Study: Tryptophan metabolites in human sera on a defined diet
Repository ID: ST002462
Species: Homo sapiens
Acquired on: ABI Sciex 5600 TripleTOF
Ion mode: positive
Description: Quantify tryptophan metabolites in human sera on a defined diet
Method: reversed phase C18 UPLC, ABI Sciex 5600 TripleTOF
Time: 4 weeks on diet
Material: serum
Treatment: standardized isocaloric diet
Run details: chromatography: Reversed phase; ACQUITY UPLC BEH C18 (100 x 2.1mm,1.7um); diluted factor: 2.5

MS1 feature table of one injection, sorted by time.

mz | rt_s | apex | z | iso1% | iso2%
374.350 | 975 | 6.5e2 | - | - | -
354.298 | 975 | 5.7e2 | - | - | -
114.102 | 975 | 4.8e2 | - | - | -
379.331 | 975 | 4.4e2 | - | - | -
226.205 | 975 | 3.5e2 | - | - | -
98.969 | 975 | 3.5e2 | - | - | -
173.097 | 975 | 3.3e2 | - | - | -
150.144 | 975 | 2.7e2 | - | - | -
126.973 | 975 | 2.5e2 | - | - | -
69.049 | 975 | 2.2e2 | - | - | -
266.205 | 975 | 1.9e2 | - | - | -
90.514 | 975 | 1.8e2 | - | - | -
261.160 | 975 | 1.8e2 | - | - | -
100.965 | 975 | 1.7e2 | - | - | -
385.230 | 975 | 1.6e2 | - | - | -
273.201 | 975 | 1.5e2 | - | - | -
188.074 | 975 | 1.5e2 | - | - | -
234.118 | 975 | 1.3e2 | - | - | -
97.962 | 975 | 1.0e2 | - | - | -
150.041 | 975 | 9.0e1 | - | - | -
221.142 | 975 | 8.5e1 | - | - | -
94.073 | 975 | 8.4e1 | - | - | -
352.365 | 978 | 5.4e2 | - | - | -
142.137 | 978 | 5.3e2 | - | - | -
403.407 | 978 | 4.3e2 | 1 | 35 | -
461.388 | 978 | 4.2e2 | - | - | -
471.404 | 978 | 3.7e2 | - | - | -
175.166 | 978 | 2.5e2 | - | - | -
365.265 | 978 | 2.0e2 | - | - | -
325.192 | 978 | 2.0e2 | - | - | -
453.354 | 978 | 2.0e2 | - | - | -
336.318 | 978 | 1.4e2 | - | - | -
221.252 | 978 | 1.4e2 | - | - | -
133.113 | 978 | 1.3e2 | - | - | -
164.161 | 978 | 1.3e2 | - | - | -
253.209 | 978 | 1.2e2 | - | - | -
353.201 | 978 | 9.2e1 | - | - | -
431.335 | 980 | 3.6e2 | - | - | -
371.210 | 980 | 3.6e2 | - | - | -
313.185 | 980 | 3.3e2 | - | - | -
